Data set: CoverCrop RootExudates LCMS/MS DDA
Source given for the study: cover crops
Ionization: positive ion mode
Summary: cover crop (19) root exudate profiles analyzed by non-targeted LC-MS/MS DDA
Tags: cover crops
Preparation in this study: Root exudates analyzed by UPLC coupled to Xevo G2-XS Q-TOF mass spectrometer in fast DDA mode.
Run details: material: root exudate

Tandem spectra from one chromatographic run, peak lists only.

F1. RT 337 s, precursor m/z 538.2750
[520.318,999] [521.320,614] [112.116,508] [520.284,418]
[112.110,409] [521.275,301] [284.190,295] [521.374,295]
[406.254,242] [522.292,242] [393.215,236] [477.303,236]

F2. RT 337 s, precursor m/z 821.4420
[821.446,999] [803.435,275] [804.440,117] [556.280,20]
[411.235,16] [556.297,9]

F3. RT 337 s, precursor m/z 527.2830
[527.287,999] [112.114,178] [144.080,128] [510.328,109]
[89.060,84] [510.284,81] [509.299,74] [510.358,73]
[215.118,69] [283.128,69] [455.278,69] [363.239,66]
[509.360,65] [428.199,60] [492.330,56] [324.262,54]
[145.108,52] [123.079,51] [465.257,51] [225.148,48]
[354.169,48] [177.099,47]

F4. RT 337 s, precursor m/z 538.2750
[112.116,999] [520.377,824] [517.399,819] [442.278,729]
[521.273,615] [147.082,585] [123.082,575] [211.173,569]
[478.283,569] [169.127,523] [389.813,511] [441.212,493]
[410.227,491] [463.195,435] [267.163,421] [242.155,418]
[521.335,416] [283.065,412] [96.050,407] [169.105,395]
[476.794,395] [521.251,395]

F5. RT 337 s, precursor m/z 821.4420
[821.447,999] [803.440,224] [804.448,90] [411.239,34]
[804.422,33] [586.367,25] [556.285,15] [763.628,13]
[379.224,12] [563.754,12] [675.287,11] [423.376,11]
[540.544,10] [744.735,10] [724.381,9] [800.797,9]
[220.174,9] [670.932,8] [368.236,8] [536.248,8]
[619.203,8] [406.282,8]

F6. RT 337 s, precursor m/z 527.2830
[527.276,999] [112.111,228] [510.309,206] [509.298,196]
[509.340,130] [218.121,120] [427.204,118] [390.743,116]
[509.258,115] [510.274,115] [509.236,114] [137.087,110]
[421.258,106] [144.107,105] [268.165,102] [380.215,100]
[460.732,100] [439.250,98] [519.336,95] [297.151,94]
[375.273,94] [492.335,93]

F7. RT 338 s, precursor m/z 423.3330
[133.102,999] [203.183,960] [95.089,685] [112.115,653]
[121.102,622] [405.229,498] [147.119,491] [161.139,440]
[109.101,414] [189.164,411] [119.088,394] [135.117,380]
[95.082,376] [149.132,373] [229.197,365] [163.148,364]
[241.199,354] [365.195,319] [173.131,314] [145.099,309]
[406.300,307] [269.224,306]

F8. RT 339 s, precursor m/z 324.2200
[112.113,999] [123.081,212] [137.098,149] [113.116,68]
[195.141,39]

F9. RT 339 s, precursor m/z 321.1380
[303.242,999] [321.135,863] [221.163,375] [239.182,347]
[145.105,340] [303.254,338] [261.117,327] [112.110,304]
[233.121,295] [304.223,287] [95.055,279] [276.242,271]
[147.075,247] [304.253,244] [194.157,232] [304.237,223]
[95.089,216] [263.125,212] [112.117,194] [105.069,187]
[125.084,187] [91.062,181]

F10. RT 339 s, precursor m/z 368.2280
[134.097,999] [311.187,142] [112.117,103] [123.082,85]
[350.271,60] [311.171,53] [309.165,52] [228.156,51]
[133.107,50] [257.146,49] [149.132,48] [286.184,44]
[112.108,41] [97.067,41] [350.199,41] [286.171,41]
[311.234,41] [351.218,40] [287.218,38] [109.103,37]
[93.069,35] [228.209,35]

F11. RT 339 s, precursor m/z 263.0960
[149.109,999] [205.087,965] [119.084,964] [175.111,761]
[245.177,694] [109.068,680] [133.101,638] [247.178,619]
[125.024,581] [246.191,531] [185.141,510] [93.068,503]
[147.076,503] [161.133,489] [163.120,475] [222.189,475]
[107.084,452] [166.119,446] [208.112,439] [117.068,425]
[189.170,411] [161.104,390]

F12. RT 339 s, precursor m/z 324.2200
[112.112,999] [123.081,231] [137.097,86] [195.139,78]
[123.088,51] [113.115,44] [306.243,39]

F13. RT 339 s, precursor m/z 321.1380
[304.226,999] [261.110,808] [263.129,784] [303.248,588]
[112.113,524] [107.087,453] [240.155,416] [221.165,412]
[171.129,382] [187.114,354] [221.153,354] [109.077,351]
[135.084,324] [239.196,324] [233.156,316] [112.121,314]
[194.157,307] [133.101,279] [109.098,272] [145.105,272]
[109.105,272] [177.137,266]

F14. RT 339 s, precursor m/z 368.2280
[134.097,999] [311.183,586] [123.080,152] [350.273,130]
[112.119,109] [199.136,101] [135.109,69] [138.091,68]
[350.305,68] [121.064,68] [112.109,62] [350.245,61]
[167.095,60] [178.124,60] [350.184,59] [224.129,58]
[322.142,58] [135.096,56] [291.156,55] [111.079,54]
[209.176,54] [267.157,54]

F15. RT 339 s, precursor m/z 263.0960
[205.081,999] [125.019,539] [133.103,413] [95.084,388]
[175.152,356] [135.084,349] [208.144,338] [123.080,315]
[121.102,302] [119.087,298] [138.095,298] [105.075,291]
[247.180,241] [121.080,230] [70.033,216] [145.069,216]
[123.088,193] [93.069,183] [146.072,183] [158.097,180]
[120.083,176] [205.098,173]

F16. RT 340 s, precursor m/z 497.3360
[114.092,999] [497.342,801] [324.763,356] [210.149,291]
[341.248,244] [339.264,244] [196.175,239] [123.078,219]
[414.262,214] [112.113,200] [228.160,198] [115.077,187]
[306.194,187] [268.212,181] [270.158,168] [424.828,161]
[437.341,145] [307.192,140] [480.298,139] [213.196,135]
[309.254,135] [322.249,135]

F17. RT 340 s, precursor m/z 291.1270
[233.115,999] [209.162,898] [274.220,889] [120.085,679]
[274.209,592] [246.228,566] [121.097,541] [164.135,505]
[174.130,485] [124.112,464] [112.109,451] [83.085,449]
[135.108,441] [107.084,429] [131.086,429] [291.129,429]
[232.171,428] [164.080,423] [123.083,403] [177.124,399]
[137.097,398] [122.097,377]

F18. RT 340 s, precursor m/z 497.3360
[497.334,999] [112.114,486] [114.097,447] [114.089,396]
[268.225,379] [275.204,246] [480.327,201] [196.172,188]
[227.175,169] [210.148,163] [228.171,163] [213.192,154]
[268.719,145] [295.183,140] [266.215,138] [100.116,133]
[423.242,132] [440.283,129] [361.199,128] [97.067,127]
[276.730,123] [437.318,111]

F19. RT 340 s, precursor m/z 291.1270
[209.165,999] [233.123,845] [274.225,788] [273.242,664]
[123.102,629] [145.063,516] [107.087,502] [233.108,488]
[185.130,421] [117.071,395] [203.153,380] [176.119,355]
[215.108,350] [234.115,340] [162.095,314] [246.229,307]
[95.047,304] [147.126,289] [147.115,288] [144.080,284]
[273.192,284] [132.078,279]

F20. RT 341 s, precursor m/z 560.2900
[542.330,999]

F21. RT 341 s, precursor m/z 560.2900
[542.322,999]

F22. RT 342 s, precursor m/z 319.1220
[273.148,999] [231.138,858] [237.161,502] [219.150,311]
[238.186,257] [261.111,247] [301.235,236] [302.253,235]
[237.171,226] [275.165,187] [274.147,179] [301.141,166]
[123.083,152] [192.143,146] [232.138,142] [175.115,130]
[220.175,126] [257.144,117] [125.104,111] [284.199,109]
[191.080,107] [105.077,107]

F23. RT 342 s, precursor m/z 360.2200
[112.113,999] [187.150,142] [342.246,82] [219.137,37]
[260.211,35] [360.216,35] [113.119,34] [343.237,32]
[133.100,31]

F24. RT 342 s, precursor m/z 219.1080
[159.119,999] [105.071,854] [183.119,840] [155.083,730]
[143.084,688] [145.101,656] [142.077,613] [168.092,556]
[131.087,504] [81.071,492] [158.111,486] [91.053,483]
[117.071,450] [79.055,449] [159.112,444] [144.097,437]
[119.087,425] [143.096,424] [129.070,420] [128.065,417]
[132.093,381] [201.136,342]

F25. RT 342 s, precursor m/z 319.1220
[273.149,999] [231.138,746] [237.162,429] [219.152,162]
[210.154,150] [302.216,112] [261.121,106] [257.155,105]
[261.109,103] [302.152,98] [232.140,83] [83.089,79]
[302.243,77] [155.118,74] [274.155,71] [258.152,70]
[291.160,68] [136.116,67] [238.182,58] [109.066,57]
[219.116,57] [239.101,55]

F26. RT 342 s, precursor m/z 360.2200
[112.113,999] [187.149,120] [113.117,70] [133.103,43]
[342.241,42] [343.275,40] [219.148,39] [83.085,37]
[159.122,37] [273.142,32] [249.146,32]

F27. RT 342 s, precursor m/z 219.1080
[145.100,999] [131.087,651] [135.084,536] [168.093,525]
[105.071,454] [129.071,452] [183.118,438] [161.099,427]
[123.079,394] [117.069,366] [155.092,360] [119.083,345]
[91.058,318] [141.073,316] [157.102,304] [67.058,295]
[131.082,293] [81.074,286] [143.089,283] [79.053,277]
[159.121,260] [121.107,254]

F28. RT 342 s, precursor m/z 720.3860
[720.396,999] [702.386,594] [703.390,262] [455.230,79]
[310.180,65] [456.234,25] [146.063,19]

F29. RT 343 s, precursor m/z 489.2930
[177.088,999] [472.304,131] [471.317,83] [131.084,79]
[114.057,72] [277.213,71] [135.078,64] [471.300,53]
[277.225,52] [123.079,51] [453.299,51] [112.117,51]
[385.225,49] [429.294,48] [454.298,44] [453.281,44]
[359.203,43] [472.328,42] [131.079,42] [454.279,41]
[472.268,41] [221.156,40]

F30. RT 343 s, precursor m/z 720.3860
[702.388,999] [703.390,471] [455.228,171] [310.178,135]
[146.061,54]

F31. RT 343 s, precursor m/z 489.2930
[177.087,999] [472.309,142] [135.079,128] [471.251,103]
[277.217,102] [131.083,84] [178.091,82] [112.112,82]
[112.120,81] [454.302,77] [472.284,69] [471.303,57]
[321.220,55] [277.199,54] [120.085,54] [97.072,51]
[472.261,50] [472.337,49] [210.157,48] [453.299,44]
[118.056,43] [453.265,42]

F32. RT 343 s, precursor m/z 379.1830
[251.126,999] [361.196,752] [193.082,741] [123.081,613]
[112.113,565] [291.193,510] [319.158,379] [212.135,292]
[321.163,283] [361.211,266] [362.212,249] [231.138,227]
[362.174,224] [361.265,213] [166.126,203] [361.294,186]
[123.089,183] [319.202,180] [130.054,179] [247.216,176]
[306.171,173] [362.260,169]

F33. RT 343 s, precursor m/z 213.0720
[108.069,999] [136.064,951] [107.060,342] [109.054,224]
[107.067,111] [93.057,106] [92.049,94] [167.079,64]
[168.083,60] [169.086,58] [137.069,50] [115.053,45]
[171.106,45] [213.068,44] [109.071,39] [142.075,38]
[170.088,36] [92.057,33] [185.120,32] [141.067,31]

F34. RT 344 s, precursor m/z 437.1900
[112.114,999] [419.316,201] [419.297,138] [419.335,130]
[349.202,111] [377.198,92] [123.086,80] [419.241,75]
[123.079,74] [309.205,73] [319.239,71] [358.161,71]
[420.289,71] [155.113,69] [338.198,66] [379.172,65]
[193.083,65] [376.269,62] [113.066,59] [151.081,58]
[338.231,57] [209.124,55]

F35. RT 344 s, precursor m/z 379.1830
[193.089,999] [112.113,860] [361.198,662] [251.126,621]
[333.252,445] [362.201,390] [362.284,382] [319.152,334]
[231.137,323] [321.169,321] [123.079,319] [261.229,308]
[130.048,256] [362.220,246] [123.086,233] [193.078,229]
[291.190,225] [135.083,216] [291.204,179] [336.175,177]
[361.165,177] [109.062,173]

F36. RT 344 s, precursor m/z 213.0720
[136.064,999] [108.069,852] [107.061,262] [109.052,180]
[141.073,87] [171.097,76] [92.047,75] [80.051,73]
[167.074,69] [168.083,68] [143.086,67] [137.069,65]
[184.111,62] [170.106,56] [92.056,55] [81.058,51]
[129.074,44] [128.064,42] [109.074,36] [185.122,36]
[109.061,35] [108.044,33]

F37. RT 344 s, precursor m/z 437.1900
[112.114,999] [123.081,380] [420.319,338] [419.213,254]
[379.210,186] [420.273,185] [420.342,158] [295.124,143]
[349.243,143] [419.243,142] [225.168,136] [254.207,122]
[375.263,118] [420.232,114] [419.184,108] [121.105,103]
[143.084,103] [356.194,103] [377.162,103] [181.132,100]
[349.228,98] [419.334,95]

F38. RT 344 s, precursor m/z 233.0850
[152.109,999] [122.069,196] [135.081,180] [131.087,173]
[118.077,169] [105.068,167] [130.079,161] [119.087,160]
[191.104,143] [129.072,131] [133.107,131] [145.104,129]
[175.112,125] [81.077,124] [135.087,118] [175.071,117]
[107.088,113] [121.093,113] [172.129,108] [143.086,106]
[146.117,104] [219.108,102]

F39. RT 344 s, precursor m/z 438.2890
[112.112,999] [112.121,409] [123.082,294] [356.242,273]
[149.021,245] [241.154,226] [421.313,205] [421.223,190]
[420.322,188] [207.071,145] [247.105,135] [170.117,131]
[377.224,123] [421.244,120] [255.144,116] [149.027,113]
[130.092,110] [153.094,107] [381.241,106] [113.121,106]
[212.126,103] [166.136,101]

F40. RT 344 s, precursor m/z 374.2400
[112.114,999] [133.101,479] [357.217,260] [159.116,219]
[161.098,207] [113.062,197] [163.113,180] [119.085,168]
[148.115,168] [357.270,165] [275.139,156] [177.091,144]
[356.266,142] [176.106,139] [149.104,136] [123.080,134]
[135.084,128] [356.223,125] [123.087,119] [137.098,119]
[171.119,115] [293.196,112]

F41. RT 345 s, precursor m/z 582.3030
[564.382,999]

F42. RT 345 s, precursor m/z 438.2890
[112.113,999] [149.026,363] [241.156,184] [295.153,155]
[379.215,155] [270.157,148] [420.330,147] [378.233,146]
[392.219,134] [421.315,134] [114.099,123] [421.266,122]
[356.246,120] [176.121,119] [351.220,119] [123.076,118]
[123.083,117] [137.101,116] [243.077,116] [379.185,113]
[420.315,112] [152.115,109]

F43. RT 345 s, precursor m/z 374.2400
[112.112,999] [133.102,952] [254.217,811] [357.256,726]
[293.190,701] [112.119,578] [316.235,491] [122.097,452]
[356.252,440] [292.153,435] [292.191,406] [119.090,389]
[176.114,381] [123.077,378] [149.104,377] [348.238,356]
[161.104,352] [218.163,344] [233.127,343] [100.111,294]
[292.207,289] [134.105,286]

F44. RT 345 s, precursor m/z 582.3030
[582.321,999] [582.376,21] [582.398,13] [582.262,7]

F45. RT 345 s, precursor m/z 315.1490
[297.198,999] [233.163,389] [298.200,259] [234.154,212]
[135.085,197] [123.081,182] [107.084,167] [137.091,165]
[255.158,163] [212.145,149] [234.182,147] [173.107,128]
[182.120,108] [161.104,104] [233.125,102] [200.115,101]
[198.118,99] [279.258,96] [122.099,92] [187.152,90]
[255.139,89] [153.066,87]

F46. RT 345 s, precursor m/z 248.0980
[149.024,999] [166.050,387] [123.044,128] [121.028,112]
[79.056,96] [105.035,96] [121.035,40] [150.033,39]
[119.085,38] [167.058,33]

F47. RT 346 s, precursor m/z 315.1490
[297.194,999] [297.211,579] [269.202,252] [255.160,242]
[233.164,222] [228.145,188] [257.055,170] [185.109,162]
[135.107,161] [186.120,160] [146.098,144] [315.152,144]
[233.179,140] [202.128,140] [135.087,138] [123.082,131]
[298.219,125] [151.122,118] [269.214,115] [298.162,113]
[147.082,109] [156.099,102]

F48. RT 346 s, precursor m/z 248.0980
[149.025,999] [166.051,530] [123.046,153] [79.055,151]
[121.029,135] [150.030,81] [77.040,73] [167.054,62]
[105.035,55] [147.116,37] [119.085,32]

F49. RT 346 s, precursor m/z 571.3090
[144.076,999] [133.085,823] [472.819,758] [554.306,709]
[483.257,673] [267.166,628] [513.291,621] [554.419,588]
[153.097,575] [553.329,542] [542.262,477] [369.150,464]
[410.118,464] [221.145,451] [253.148,450] [164.106,444]
[157.109,438] [400.164,438] [172.117,431] [372.209,431]
[536.278,431] [489.740,418]

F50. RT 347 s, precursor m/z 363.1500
[219.101,999] [275.162,417] [345.262,263] [345.167,254]
[112.117,245] [345.181,235] [317.173,221] [112.111,218]
[346.174,210] [235.092,199] [363.152,195] [305.140,174]
[111.077,170] [346.244,168] [159.121,163] [221.118,159]
[166.127,155] [175.113,155] [176.116,148] [202.124,144]
[275.125,137] [193.081,134]

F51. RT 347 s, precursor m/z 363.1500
[219.099,999] [275.166,596] [112.114,246] [345.270,222]
[220.102,184] [264.188,150] [346.259,143] [95.092,141]
[95.054,139] [257.162,139] [125.098,133] [345.168,132]
[203.104,130] [346.221,129] [317.187,125] [305.172,120]
[137.097,119] [232.115,112] [105.033,112] [301.180,111]
[247.136,109] [161.092,107]

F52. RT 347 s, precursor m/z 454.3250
[413.122,999] [112.110,104] [414.118,103] [112.117,91]
[436.349,90] [325.241,81] [437.258,67] [354.269,63]
[414.134,60] [307.193,60] [320.208,57] [437.282,57]
[436.332,55] [223.136,55] [437.306,54] [321.181,53]
[217.142,52] [175.163,48] [437.221,48] [437.354,46]
[436.308,46] [281.329,45]

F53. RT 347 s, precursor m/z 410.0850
[105.033,999] [160.992,395] [235.029,297] [325.036,124]
[297.042,123] [259.042,112] [112.111,111] [221.009,96]
[236.028,94] [203.011,86] [307.052,85] [77.044,84]
[392.224,82] [283.029,74] [351.224,73] [393.226,70]
[325.056,67] [123.080,64] [161.994,60] [277.047,57]
[175.007,55] [297.056,54]

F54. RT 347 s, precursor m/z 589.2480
[206.119,999] [178.123,875] [146.061,394] [203.082,382]
[589.248,81] [282.113,81] [149.100,70] [207.125,69]
[81.070,65] [118.067,64] [327.133,57] [384.158,55]
[339.136,55] [175.084,53] [179.124,52] [107.086,45]
[293.140,41] [351.183,38] [572.365,38] [149.091,33]
[204.086,32] [236.115,31]

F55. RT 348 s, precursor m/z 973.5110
[665.390,999] [489.357,532] [666.395,353] [471.347,347]
[453.335,344] [827.446,280] [973.502,245] [828.444,150]
[647.381,93] [472.349,79] [490.354,71] [454.338,69]
[629.372,67] [490.374,66] [247.170,57] [191.145,48]
[435.326,38]

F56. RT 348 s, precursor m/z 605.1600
[410.112,999] [349.100,184] [401.104,137] [411.114,120]
[340.091,81] [401.120,79] [105.039,67] [355.123,65]
[429.086,57] [588.379,55] [105.032,48] [215.044,46]
[587.355,45] [402.114,36] [588.287,31] [288.077,31]

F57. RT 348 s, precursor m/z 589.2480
[206.118,999] [178.124,654] [146.060,414] [203.083,370]
[207.124,76] [110.063,73] [282.120,65] [179.130,64]
[239.104,59] [149.102,59] [413.693,58] [327.138,57]
[321.207,49] [98.060,48] [120.085,47] [236.111,47]
[282.135,47] [571.355,44] [136.078,41] [173.145,40]
[212.134,40] [183.103,40]

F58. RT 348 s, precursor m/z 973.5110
[665.390,999] [489.359,509] [666.395,337] [973.502,297]
[827.444,251] [453.336,225] [471.349,167] [828.447,112]
[490.364,112] [647.381,80] [454.342,38] [629.374,35]

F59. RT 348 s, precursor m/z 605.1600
[410.119,999] [410.104,823] [401.103,594] [587.359,554]
[588.348,465] [411.128,445] [588.415,362] [588.281,360]
[588.373,327] [588.393,317] [179.113,275] [303.750,255]
[133.086,251] [256.051,248] [350.922,248] [340.234,245]
[299.148,244] [403.780,234] [597.445,234] [307.054,231]
[203.141,228] [274.161,228]

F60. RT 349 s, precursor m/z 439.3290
[112.111,999] [147.120,311] [421.355,300] [159.115,291]
[394.304,272] [175.150,260] [109.098,251] [149.135,235]
[421.309,210] [171.119,209] [161.141,205] [351.200,203]
[95.085,198] [123.119,190] [119.084,189] [135.119,177]
[203.187,174] [161.131,170] [107.089,170] [201.167,170]
[112.121,170] [173.130,160]

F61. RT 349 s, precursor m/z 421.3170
[121.103,999] [112.114,932] [145.102,848] [119.086,798]
[173.132,700] [201.162,698] [159.118,693] [133.102,687]
[333.204,575] [109.103,538] [403.264,492] [215.177,489]
[149.135,468] [173.143,467] [215.190,458] [123.079,446]
[95.087,378] [307.219,344] [105.075,336] [277.142,336]
[404.323,333] [193.088,330]

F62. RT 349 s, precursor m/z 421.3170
[112.112,999] [421.311,992] [121.103,631] [403.220,554]
[159.119,519] [173.135,495] [133.102,488] [145.104,487]
[135.119,377] [403.199,353] [403.177,338] [404.275,290]
[177.133,288] [105.071,284] [201.166,283] [95.085,279]
[403.254,270] [161.133,264] [361.207,262] [122.098,255]
[147.118,252] [149.129,247]

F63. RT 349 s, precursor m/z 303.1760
[221.130,999] [139.051,256] [121.041,136] [222.132,75]
[149.025,35]
